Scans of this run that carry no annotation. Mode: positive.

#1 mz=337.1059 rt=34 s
[337.103, 100]; [291.998, 16]; [164.004, 15]; [286.038, 13]; [156.019, 13]; [148.969, 11]; [250.155, 10]; [182.002, 10]; [140.065, 10]; [162.077, 9]; [203.077, 9]; [328.090, 8]; [116.070, 8]; [319.680, 7]

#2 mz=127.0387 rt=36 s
[127.039, 100]; [84.960, 61]; [120.981, 12]; [81.031, 7]; [88.023, 7]; [109.062, 5]; [83.046, 4]

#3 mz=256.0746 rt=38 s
[156.013, 100]; [256.076, 28]; [101.066, 20]; [108.047, 14]; [92.048, 11]; [231.928, 10]; [214.072, 9]; [247.086, 9]; [232.058, 7]; [155.831, 7]; [103.088, 7]; [182.933, 7]; [214.921, 6]; [187.000, 6]

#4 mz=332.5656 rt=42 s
[123.055, 100]; [136.063, 23]; [149.064, 23]; [156.012, 18]; [232.083, 14]; [253.229, 12]; [291.070, 10]; [170.086, 9]; [225.053, 9]; [330.055, 9]; [83.059, 8]; [315.093, 8]; [224.130, 8]; [270.147, 8]

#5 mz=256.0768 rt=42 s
[156.012, 100]; [157.017, 24]; [101.069, 23]; [108.044, 19]; [92.046, 16]; [158.930, 11]; [173.036, 9]; [103.083, 6]; [201.007, 6]; [112.050, 5]; [125.982, 5]; [234.957, 5]; [152.985, 5]; [159.078, 5]

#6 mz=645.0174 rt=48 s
[645.009, 100]; [396.069, 81]; [361.908, 67]; [558.128, 67]; [456.215, 63]; [522.664, 63]; [572.441, 60]; [278.030, 56]; [304.919, 56]; [497.012, 54]; [500.525, 54]; [507.973, 52]; [205.079, 50]; [409.054, 50]

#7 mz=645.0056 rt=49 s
[645.010, 100]; [329.939, 68]; [573.885, 45]; [410.838, 44]; [412.819, 42]; [494.487, 42]; [446.853, 38]; [258.948, 37]; [326.246, 37]; [616.844, 37]; [447.133, 35]; [609.349, 35]; [273.054, 34]; [288.990, 32]

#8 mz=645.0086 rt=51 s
[645.016, 100]; [349.958, 66]; [513.863, 47]; [130.052, 43]; [163.013, 43]; [272.920, 43]; [339.923, 43]; [388.862, 43]; [278.946, 41]; [405.829, 41]; [550.830, 41]; [542.887, 39]; [340.220, 38]; [358.918, 38]

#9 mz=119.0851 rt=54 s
[96.994, 100]; [98.027, 21]; [103.064, 21]

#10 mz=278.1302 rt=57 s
[261.095, 100]; [262.100, 77]; [133.030, 71]; [278.134, 53]; [234.956, 52]; [159.991, 49]; [199.066, 42]; [131.050, 39]; [201.079, 35]; [243.082, 34]; [104.027, 33]; [150.055, 33]; [162.045, 30]; [119.084, 29]

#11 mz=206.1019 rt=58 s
[188.072, 100]; [146.057, 28]; [189.077, 17]; [117.069, 9]; [118.062, 7]; [119.066, 6]; [181.945, 6]; [159.093, 5]; [115.053, 5]; [200.790, 4]; [142.075, 4]; [171.045, 4]; [170.056, 4]; [143.076, 3]

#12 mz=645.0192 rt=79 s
[645.010, 100]; [545.065, 65]; [390.938, 39]; [541.725, 39]; [455.267, 37]; [359.888, 35]; [423.040, 33]; [466.859, 33]; [492.833, 31]; [520.641, 31]; [138.063, 29]; [591.147, 28]; [574.435, 26]; [408.040, 25]

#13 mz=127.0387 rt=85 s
[127.038, 100]; [84.959, 54]; [102.969, 8]; [99.045, 7]; [100.083, 6]; [116.939, 6]

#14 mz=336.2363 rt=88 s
[206.118, 100]; [127.039, 29]; [254.000, 28]; [218.012, 27]; [274.954, 27]; [278.941, 26]; [331.208, 26]; [114.087, 25]; [256.903, 25]; [318.892, 25]; [196.059, 24]; [151.062, 23]; [266.031, 23]; [296.124, 23]

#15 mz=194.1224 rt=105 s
[135.042, 100]; [179.054, 72]; [91.056, 55]; [128.988, 43]; [92.061, 37]; [170.973, 36]; [189.011, 28]; [170.142, 27]; [82.933, 26]; [182.026, 26]; [154.955, 26]; [161.039, 25]; [133.035, 24]; [147.041, 23]

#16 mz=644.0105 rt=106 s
[644.012, 100]; [350.039, 11]; [312.843, 11]; [389.087, 10]; [443.426, 10]; [430.519, 9]; [307.955, 9]; [254.870, 8]; [391.478, 8]; [479.950, 8]; [482.565, 8]; [634.364, 8]; [497.155, 7]; [436.169, 7]

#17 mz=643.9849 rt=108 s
[218.110, 100]; [576.632, 97]; [474.469, 95]; [527.995, 95]; [602.039, 84]; [482.005, 81]; [641.017, 76]; [149.977, 73]; [237.015, 73]; [456.925, 73]; [570.329, 73]; [462.392, 70]; [625.131, 70]; [418.418, 68]

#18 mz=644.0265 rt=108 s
[566.499, 100]; [465.439, 89]; [622.029, 89]; [590.653, 67]; [372.436, 62]; [361.058, 58]; [445.192, 56]; [449.783, 56]; [259.098, 51]; [642.509, 51]; [420.111, 49]; [186.074, 47]; [224.927, 47]; [305.999, 47]

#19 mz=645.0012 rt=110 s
[467.887, 100]; [503.041, 92]; [577.509, 87]; [584.638, 85]; [369.941, 82]; [106.034, 77]; [490.668, 77]; [407.017, 72]; [596.084, 72]; [360.969, 69]; [394.673, 69]; [427.836, 69]; [528.474, 69]; [325.178, 67]

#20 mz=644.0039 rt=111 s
[644.012, 100]; [602.008, 23]; [500.880, 12]; [640.962, 12]; [592.462, 11]; [485.223, 11]; [603.441, 11]; [340.914, 10]; [441.073, 10]; [513.362, 10]; [331.209, 10]; [545.431, 10]; [351.039, 9]; [578.878, 9]

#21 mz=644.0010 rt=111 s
[644.010, 100]; [641.006, 14]; [283.223, 10]; [264.841, 9]; [542.923, 8]; [427.656, 7]; [260.957, 7]; [377.225, 7]; [176.099, 7]; [290.947, 7]; [389.031, 6]; [513.941, 6]; [584.795, 6]; [355.004, 6]

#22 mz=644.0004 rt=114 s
[518.210, 100]; [378.905, 90]; [463.281, 81]; [364.316, 79]; [352.974, 77]; [568.975, 77]; [544.348, 67]; [544.781, 62]; [641.614, 62]; [517.013, 60]; [558.510, 60]; [331.225, 58]; [487.991, 58]; [440.247, 56]

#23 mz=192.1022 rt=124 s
[192.100, 100]; [167.980, 7]; [107.957, 5]; [145.003, 4]; [153.043, 4]; [168.984, 4]; [161.103, 4]; [108.947, 4]; [170.973, 4]; [150.094, 3]; [181.047, 3]; [163.033, 3]

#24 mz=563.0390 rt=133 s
[293.014, 100]; [291.154, 45]; [292.152, 22]; [275.111, 17]; [467.212, 16]; [294.018, 16]; [271.029, 13]; [295.016, 13]; [358.204, 13]; [497.046, 12]; [363.017, 11]; [247.979, 10]; [292.975, 10]; [346.838, 10]

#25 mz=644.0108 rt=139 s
[644.002, 100]; [528.658, 13]; [541.883, 12]; [474.566, 11]; [346.025, 11]; [417.490, 11]; [622.039, 11]; [510.236, 10]; [470.017, 10]; [560.459, 10]; [145.044, 9]; [431.055, 9]; [572.378, 9]; [228.993, 9]

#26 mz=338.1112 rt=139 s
[338.108, 100]; [286.912, 21]; [232.977, 19]; [121.085, 19]; [292.105, 19]; [313.210, 16]; [273.177, 15]; [334.362, 15]; [140.993, 14]; [219.024, 13]; [336.221, 13]; [163.082, 12]; [185.093, 12]; [191.110, 12]

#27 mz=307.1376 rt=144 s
[307.136, 100]; [187.008, 13]; [259.120, 13]; [271.739, 9]; [294.149, 9]; [170.077, 9]; [158.011, 9]; [280.002, 9]; [290.142, 9]; [123.067, 8]; [297.009, 8]; [275.116, 8]; [295.846, 8]; [224.046, 8]

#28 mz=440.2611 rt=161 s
[440.256, 100]; [147.044, 34]; [206.118, 32]; [294.219, 26]; [277.192, 9]; [295.224, 7]; [223.147, 6]; [148.047, 6]; [207.127, 5]; [278.192, 4]; [218.120, 3]; [119.045, 3]; [277.153, 2]; [276.200, 2]

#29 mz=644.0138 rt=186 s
[644.014, 100]; [622.046, 20]; [283.155, 14]; [551.387, 13]; [539.244, 13]; [135.086, 12]; [641.006, 12]; [620.989, 11]; [263.137, 10]; [406.033, 10]; [520.740, 10]; [249.179, 9]; [475.124, 9]; [494.051, 9]

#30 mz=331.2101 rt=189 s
[331.210, 100]; [149.062, 25]; [329.172, 12]; [121.030, 9]; [249.074, 8]; [327.957, 7]; [112.919, 7]; [306.978, 7]; [88.020, 6]; [262.941, 6]; [271.107, 6]; [279.054, 6]; [226.980, 6]; [239.098, 6]

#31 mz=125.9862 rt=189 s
[84.958, 100]; [120.976, 23]; [125.987, 18]; [123.021, 13]; [81.033, 9]

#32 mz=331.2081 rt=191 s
[331.209, 100]; [149.059, 25]; [267.063, 9]; [281.728, 8]; [263.010, 8]; [221.017, 7]; [172.910, 6]; [319.913, 6]; [141.089, 6]; [235.086, 5]; [268.012, 5]; [316.977, 5]; [241.895, 5]; [309.863, 5]

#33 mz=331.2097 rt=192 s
[331.213, 100]; [149.090, 15]; [149.067, 14]; [329.194, 13]; [196.013, 12]; [202.962, 11]; [283.083, 11]; [261.949, 11]; [254.089, 10]; [318.021, 10]; [314.288, 9]; [150.060, 9]; [249.144, 9]; [210.120, 9]

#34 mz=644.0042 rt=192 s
[644.010, 100]; [530.886, 18]; [641.017, 17]; [554.089, 16]; [457.012, 11]; [577.641, 11]; [119.057, 11]; [390.164, 11]; [149.063, 10]; [279.119, 10]; [422.021, 10]; [271.212, 9]; [468.971, 9]; [534.878, 9]

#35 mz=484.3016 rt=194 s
[484.303, 100]; [438.016, 13]; [342.920, 12]; [438.302, 11]; [458.729, 9]; [482.290, 9]; [144.990, 9]; [135.076, 8]; [301.845, 8]; [301.921, 8]; [432.904, 8]; [262.857, 7]; [423.311, 7]; [379.048, 7]

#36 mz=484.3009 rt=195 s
[484.303, 100]; [353.126, 9]; [376.877, 8]; [138.055, 8]; [286.095, 8]; [439.526, 7]; [323.047, 7]; [358.809, 7]; [387.263, 7]; [436.085, 7]; [147.047, 7]; [178.977, 7]; [271.100, 7]; [357.070, 7]

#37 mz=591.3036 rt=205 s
[343.165, 100]; [344.167, 33]; [220.065, 12]; [465.083, 10]; [343.122, 9]; [407.940, 9]; [99.987, 9]; [285.129, 8]; [499.790, 8]; [164.056, 8]; [262.906, 8]; [517.617, 8]; [139.057, 8]; [159.098, 8]

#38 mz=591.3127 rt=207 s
[343.165, 100]; [344.170, 18]; [343.126, 14]; [466.244, 9]; [347.663, 9]; [282.088, 6]; [400.142, 6]; [589.183, 6]; [168.907, 6]; [334.059, 6]; [388.954, 6]; [409.808, 6]; [589.809, 5]; [265.142, 5]

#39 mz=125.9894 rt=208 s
[84.958, 100]; [120.981, 25]; [84.938, 11]; [102.968, 10]; [99.045, 9]; [84.025, 5]

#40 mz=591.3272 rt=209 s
[343.163, 100]; [344.167, 31]; [466.229, 11]; [269.127, 10]; [298.846, 8]; [404.738, 8]; [489.564, 8]; [577.786, 8]; [509.925, 7]; [221.021, 7]; [237.054, 7]; [471.051, 7]; [589.300, 7]; [371.076, 7]

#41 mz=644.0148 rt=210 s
[644.007, 100]; [466.045, 11]; [454.116, 11]; [642.256, 11]; [548.767, 10]; [484.196, 9]; [227.754, 9]; [233.006, 9]; [437.242, 9]; [641.403, 9]; [292.891, 9]; [434.886, 8]; [563.328, 8]; [567.948, 8]

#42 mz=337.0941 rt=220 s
[331.209, 100]; [255.090, 62]; [206.097, 52]; [213.000, 49]; [104.990, 46]; [293.249, 46]; [118.969, 45]; [283.077, 43]; [313.209, 43]; [325.139, 42]; [126.089, 41]; [280.138, 41]; [208.086, 39]; [280.871, 39]

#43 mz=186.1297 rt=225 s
[163.117, 100]; [181.123, 38]; [186.132, 27]; [145.104, 26]; [114.970, 10]; [181.102, 10]; [117.979, 7]; [146.043, 7]; [159.006, 7]; [89.042, 7]; [84.956, 7]; [98.985, 7]; [134.009, 6]; [179.962, 6]

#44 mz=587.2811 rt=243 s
[587.283, 100]; [343.165, 77]; [346.189, 74]; [464.211, 73]; [585.277, 61]; [404.199, 33]; [465.225, 33]; [344.173, 29]; [421.239, 29]; [463.211, 26]; [390.181, 25]; [333.190, 25]; [462.212, 25]; [331.171, 18]

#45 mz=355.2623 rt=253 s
[355.262, 100]; [159.119, 16]; [335.191, 15]; [235.150, 14]; [145.100, 13]; [353.254, 13]; [215.186, 11]; [299.203, 11]; [352.054, 10]; [311.137, 10]; [307.940, 9]; [95.082, 9]; [261.126, 9]; [86.098, 8]

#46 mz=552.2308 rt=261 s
[529.214, 100]; [511.203, 65]; [413.238, 64]; [493.191, 27]; [530.221, 26]; [395.227, 26]; [431.247, 20]; [494.200, 20]; [529.169, 18]; [536.059, 18]; [99.985, 15]; [161.131, 12]; [449.257, 12]; [136.928, 12]

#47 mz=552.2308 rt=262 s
[529.218, 100]; [413.235, 90]; [530.212, 68]; [511.204, 48]; [431.240, 42]; [395.221, 24]; [396.228, 24]; [414.232, 18]; [495.184, 18]; [121.100, 16]; [531.208, 15]; [369.362, 15]; [513.215, 15]; [229.202, 14]

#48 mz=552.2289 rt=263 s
[529.216, 100]; [511.204, 51]; [413.238, 38]; [493.193, 35]; [395.227, 34]; [431.251, 29]; [530.212, 24]; [414.240, 17]; [531.222, 16]; [512.204, 14]; [529.160, 13]; [396.236, 11]; [249.088, 10]; [147.115, 9]

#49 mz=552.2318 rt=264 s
[529.212, 100]; [413.235, 50]; [511.200, 45]; [431.242, 33]; [414.238, 30]; [395.231, 27]; [493.192, 24]; [530.216, 23]; [512.200, 16]; [396.230, 11]; [494.191, 11]; [531.208, 11]; [513.200, 10]; [432.247, 9]

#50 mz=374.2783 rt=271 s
[355.263, 100]; [356.266, 33]; [374.277, 22]; [245.155, 11]; [199.149, 8]; [213.165, 7]; [239.179, 7]; [247.170, 6]; [261.183, 6]; [185.136, 6]; [254.204, 6]; [337.253, 6]; [211.146, 5]; [159.117, 4]

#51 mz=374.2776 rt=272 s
[355.264, 100]; [356.267, 32]; [374.279, 11]; [239.180, 9]; [245.154, 7]; [254.203, 7]; [213.163, 7]; [159.117, 6]; [145.100, 6]; [199.149, 5]; [337.253, 5]; [227.179, 5]; [171.118, 4]; [185.133, 4]

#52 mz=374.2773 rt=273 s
[355.263, 100]; [356.267, 31]; [374.279, 11]; [239.179, 9]; [337.253, 8]; [245.154, 8]; [213.163, 6]; [145.101, 6]; [159.117, 6]; [185.132, 5]; [254.203, 5]; [199.148, 5]; [227.181, 5]; [273.185, 5]

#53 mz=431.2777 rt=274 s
[431.276, 100]; [355.264, 7]; [356.262, 6]; [373.267, 3]; [245.168, 3]; [254.249, 3]; [429.237, 3]; [384.821, 3]; [393.218, 3]; [176.121, 2]; [423.077, 2]; [155.082, 2]; [99.987, 2]; [321.121, 2]

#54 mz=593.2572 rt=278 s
[180.102, 100]; [303.171, 49]; [301.153, 43]; [343.169, 23]; [468.254, 23]; [122.060, 18]; [181.108, 13]; [302.160, 13]; [164.071, 11]; [591.325, 8]; [573.283, 8]; [138.091, 7]; [466.238, 7]; [555.268, 7]

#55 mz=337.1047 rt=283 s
[337.105, 100]; [277.034, 6]; [180.104, 6]; [316.147, 4]; [285.099, 4]; [331.228, 4]; [280.131, 3]; [303.137, 3]; [304.169, 3]; [120.077, 3]; [171.991, 3]; [198.080, 3]; [226.074, 3]; [256.934, 3]

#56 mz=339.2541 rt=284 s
[337.103, 100]; [339.251, 9]; [253.153, 6]; [264.961, 6]; [290.096, 6]; [176.936, 6]; [202.101, 6]; [304.161, 6]; [304.958, 6]; [117.985, 5]; [199.152, 5]; [320.101, 5]; [167.045, 5]; [131.001, 5]

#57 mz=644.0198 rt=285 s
[644.012, 100]; [163.152, 15]; [557.000, 14]; [182.070, 13]; [633.190, 13]; [563.984, 12]; [582.091, 12]; [483.084, 12]; [554.472, 12]; [633.681, 11]; [524.023, 11]; [161.141, 10]; [270.095, 10]; [517.987, 10]

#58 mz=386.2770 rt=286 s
[189.171, 100]; [346.007, 97]; [374.154, 95]; [99.989, 82]; [217.031, 77]; [231.164, 77]; [359.994, 77]; [352.993, 72]; [369.294, 64]; [364.007, 62]; [183.097, 59]; [285.962, 59]; [331.937, 59]; [355.181, 59]

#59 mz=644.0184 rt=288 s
[644.012, 100]; [581.732, 13]; [567.000, 12]; [519.005, 10]; [369.133, 9]; [586.606, 8]; [142.972, 8]; [455.362, 8]; [133.054, 7]; [172.907, 7]; [375.746, 7]; [482.679, 7]; [613.218, 7]; [483.497, 7]

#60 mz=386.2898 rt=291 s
[386.294, 100]; [183.173, 23]; [145.109, 15]; [85.022, 15]; [212.932, 15]; [260.855, 12]; [276.053, 11]; [371.010, 10]; [83.083, 9]; [237.048, 9]; [96.094, 9]; [313.204, 9]; [365.029, 9]; [190.916, 8]

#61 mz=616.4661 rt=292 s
[269.936, 100]; [616.470, 94]; [245.933, 86]; [511.206, 82]; [247.935, 73]; [540.007, 70]; [383.339, 66]; [289.946, 60]; [333.954, 56]; [331.955, 50]; [287.950, 49]; [455.990, 47]; [267.941, 46]; [599.430, 45]

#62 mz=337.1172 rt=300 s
[313.189, 100]; [245.105, 93]; [247.121, 85]; [158.987, 72]; [290.130, 72]; [124.988, 63]; [125.057, 63]; [295.119, 63]; [115.072, 61]; [224.908, 54]; [323.380, 52]; [221.979, 50]; [291.020, 50]; [85.094, 46]

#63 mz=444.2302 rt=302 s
[444.236, 100]; [399.168, 77]; [400.171, 17]; [308.991, 12]; [370.133, 12]; [299.960, 9]; [334.892, 9]; [215.091, 9]; [227.084, 9]; [395.008, 9]; [233.867, 9]; [369.131, 9]; [371.135, 9]; [79.052, 8]

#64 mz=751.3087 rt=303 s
[437.190, 100]; [438.191, 27]; [725.036, 10]; [303.141, 9]; [700.580, 8]; [225.907, 8]; [287.102, 8]; [680.421, 8]; [416.211, 8]; [320.112, 7]; [730.636, 7]; [84.013, 7]; [219.052, 7]; [217.127, 7]

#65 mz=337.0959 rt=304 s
[300.216, 100]; [208.990, 97]; [312.252, 97]; [257.122, 90]; [273.011, 90]; [335.220, 87]; [219.024, 77]; [228.086, 77]; [297.177, 77]; [313.195, 77]; [322.241, 77]; [140.996, 73]; [181.077, 73]; [302.941, 73]

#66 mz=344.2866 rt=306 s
[85.028, 100]; [285.206, 31]; [165.164, 26]; [267.127, 22]; [245.159, 20]; [135.123, 19]; [250.964, 18]; [337.157, 14]; [144.101, 13]; [164.981, 13]; [283.263, 13]; [181.009, 12]; [195.020, 12]; [284.205, 12]

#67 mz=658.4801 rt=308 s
[117.090, 100]; [175.130, 53]; [233.178, 32]; [291.217, 15]; [401.721, 14]; [407.296, 13]; [190.961, 11]; [529.934, 10]; [145.017, 10]; [492.987, 9]; [465.350, 9]; [343.159, 8]; [578.992, 8]; [395.662, 8]

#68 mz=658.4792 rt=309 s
[117.092, 100]; [175.131, 65]; [233.180, 41]; [117.069, 20]; [407.299, 17]; [534.273, 12]; [291.210, 11]; [425.312, 11]; [542.793, 10]; [568.919, 10]; [463.555, 10]; [146.954, 10]; [463.981, 10]; [174.987, 10]

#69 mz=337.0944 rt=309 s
[294.199, 100]; [259.116, 82]; [313.000, 82]; [210.131, 79]; [335.174, 76]; [126.027, 74]; [242.938, 71]; [317.852, 68]; [127.008, 59]; [235.165, 59]; [311.900, 56]; [220.983, 50]; [301.887, 50]; [313.196, 50]

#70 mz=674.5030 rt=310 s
[674.512, 100]; [637.142, 89]; [471.365, 77]; [526.144, 70]; [440.254, 68]; [285.127, 64]; [290.988, 64]; [657.478, 64]; [392.271, 62]; [493.255, 62]; [638.214, 62]; [597.241, 60]; [414.257, 57]; [449.970, 57]

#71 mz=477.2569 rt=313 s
[449.258, 100]; [431.249, 29]; [450.268, 22]; [357.280, 16]; [413.250, 14]; [405.165, 13]; [467.266, 13]; [377.366, 10]; [136.897, 10]; [255.046, 9]; [292.026, 9]; [157.046, 9]; [203.178, 9]; [392.679, 8]

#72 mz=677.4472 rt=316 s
[677.448, 100]; [536.395, 15]; [457.298, 12]; [642.373, 12]; [243.199, 11]; [271.121, 11]; [675.358, 11]; [343.103, 10]; [343.173, 10]; [336.939, 10]; [583.010, 10]; [584.829, 10]; [624.679, 10]; [368.190, 9]

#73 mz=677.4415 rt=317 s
[677.449, 100]; [619.022, 16]; [285.041, 10]; [584.431, 10]; [590.297, 8]; [607.788, 8]; [183.902, 8]; [368.908, 8]; [440.993, 8]; [529.211, 8]; [454.069, 7]; [647.101, 7]; [515.094, 7]; [198.947, 7]

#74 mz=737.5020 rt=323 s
[737.505, 100]; [184.081, 6]; [731.379, 5]; [653.021, 5]; [140.072, 4]; [667.053, 4]; [411.019, 4]; [590.812, 4]; [735.363, 4]; [714.046, 3]; [699.059, 3]; [601.213, 3]; [674.030, 3]; [704.490, 3]

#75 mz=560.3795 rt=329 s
[560.375, 100]; [117.999, 8]; [527.468, 8]; [181.018, 8]; [299.253, 6]; [514.013, 6]; [517.161, 6]; [542.294, 5]; [201.113, 5]; [364.685, 5]; [527.565, 5]; [424.131, 5]; [135.998, 5]; [147.113, 5]

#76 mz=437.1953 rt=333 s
[299.257, 100]; [379.224, 19]; [300.266, 14]; [286.287, 12]; [422.257, 10]; [393.130, 9]; [364.134, 9]; [225.229, 9]; [395.708, 8]; [83.089, 8]; [172.966, 8]; [268.264, 8]; [280.038, 8]; [299.055, 7]

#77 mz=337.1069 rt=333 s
[337.105, 100]; [247.143, 10]; [248.914, 8]; [165.084, 6]; [178.993, 6]; [170.007, 6]; [99.985, 5]; [136.051, 5]; [296.288, 5]; [224.885, 5]; [318.988, 5]; [149.104, 5]; [209.038, 4]; [238.030, 4]

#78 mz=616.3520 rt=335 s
[245.937, 100]; [289.941, 62]; [616.349, 57]; [475.985, 48]; [212.913, 45]; [242.928, 44]; [540.016, 43]; [287.944, 42]; [351.966, 37]; [393.979, 37]; [598.336, 34]; [331.957, 34]; [394.957, 24]; [269.932, 23]

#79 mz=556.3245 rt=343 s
[146.082, 100]; [556.324, 92]; [313.274, 50]; [164.093, 12]; [86.059, 11]; [538.555, 10]; [314.278, 9]; [538.322, 8]; [500.562, 8]; [147.077, 7]; [148.085, 7]; [307.250, 6]; [356.200, 6]; [537.202, 6]

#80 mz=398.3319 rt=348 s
[398.329, 100]; [258.960, 10]; [187.113, 9]; [336.046, 9]; [354.030, 9]; [356.991, 8]; [389.021, 8]; [109.103, 8]; [174.082, 8]; [323.003, 8]; [368.238, 8]; [325.989, 7]; [357.228, 7]; [138.137, 6]

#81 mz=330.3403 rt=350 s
[330.340, 100]; [312.321, 14]; [308.886, 11]; [95.014, 9]; [154.072, 9]; [159.005, 9]; [194.129, 9]; [84.083, 8]; [227.100, 7]; [286.301, 7]; [201.127, 6]; [269.055, 6]; [125.136, 5]; [236.077, 5]

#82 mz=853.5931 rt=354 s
[853.584, 100]; [184.077, 13]; [789.913, 7]; [225.956, 6]; [499.011, 6]; [709.083, 6]; [463.002, 6]; [451.035, 5]; [542.219, 5]; [759.601, 5]; [785.464, 5]; [204.013, 5]; [397.041, 5]; [465.123, 5]

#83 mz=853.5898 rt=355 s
[853.587, 100]; [184.076, 9]; [124.999, 5]; [148.987, 5]; [601.081, 4]; [622.165, 4]; [721.619, 4]; [509.501, 4]; [781.064, 4]; [713.947, 4]; [717.034, 4]; [96.038, 3]; [270.997, 3]; [613.228, 3]

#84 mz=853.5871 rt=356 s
[853.592, 100]; [452.797, 4]; [602.227, 4]; [787.362, 4]; [454.296, 4]; [499.054, 3]; [661.433, 3]; [166.978, 3]; [474.707, 3]; [681.420, 3]; [763.960, 3]; [827.206, 3]; [184.074, 3]; [609.042, 3]

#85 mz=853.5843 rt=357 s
[853.588, 100]; [184.071, 8]; [454.301, 6]; [406.282, 5]; [665.370, 4]; [481.089, 4]; [467.267, 4]; [814.438, 4]; [272.117, 3]; [282.284, 3]; [450.670, 3]; [299.171, 3]; [299.778, 3]; [454.978, 3]

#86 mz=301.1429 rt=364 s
[301.145, 100]; [270.279, 22]; [282.293, 12]; [216.032, 11]; [299.282, 9]; [290.106, 9]; [154.012, 8]; [245.085, 8]; [242.292, 8]; [128.023, 8]; [239.012, 8]; [205.961, 6]; [242.259, 6]; [190.962, 6]

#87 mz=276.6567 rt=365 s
[149.024, 100]; [184.070, 20]; [275.007, 13]; [149.001, 10]; [257.181, 10]; [130.996, 10]; [167.007, 10]; [186.936, 9]; [190.135, 9]; [194.861, 9]; [114.059, 8]; [148.980, 8]; [209.062, 7]; [275.035, 7]

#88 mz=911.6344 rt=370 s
[911.622, 100]; [104.106, 15]; [518.348, 14]; [93.051, 11]; [474.264, 11]; [906.910, 10]; [158.043, 9]; [470.922, 9]; [563.099, 9]; [880.753, 9]; [497.185, 9]; [253.056, 9]; [401.104, 8]; [483.254, 8]

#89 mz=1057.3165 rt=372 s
[530.160, 100]; [528.165, 99]; [529.173, 40]; [510.152, 38]; [512.152, 36]; [531.162, 28]; [532.157, 21]; [513.148, 17]; [346.030, 14]; [511.156, 12]; [514.153, 11]; [454.087, 10]; [456.088, 10]; [327.080, 9]

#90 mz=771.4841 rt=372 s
[771.491, 100]; [271.142, 10]; [732.056, 9]; [741.795, 8]; [648.302, 8]; [359.184, 8]; [769.368, 8]; [277.115, 8]; [167.980, 7]; [411.126, 7]; [496.340, 7]; [279.055, 7]; [110.866, 7]; [469.111, 7]

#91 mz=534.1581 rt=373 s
[532.159, 100]; [514.149, 72]; [513.154, 51]; [531.164, 51]; [348.030, 24]; [515.151, 22]; [349.034, 16]; [350.032, 15]; [534.158, 13]; [458.086, 12]; [516.147, 10]; [457.090, 9]; [387.010, 8]; [277.099, 6]

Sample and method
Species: Homo sapiens
Mass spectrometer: impact
This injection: extract: ethanol-water (9:1); clinical group: healthy; material: feces; method: C18 reverse phase, ESI positive, Maxis Impact HD; time: day 12
Study: Malawi Legume Study
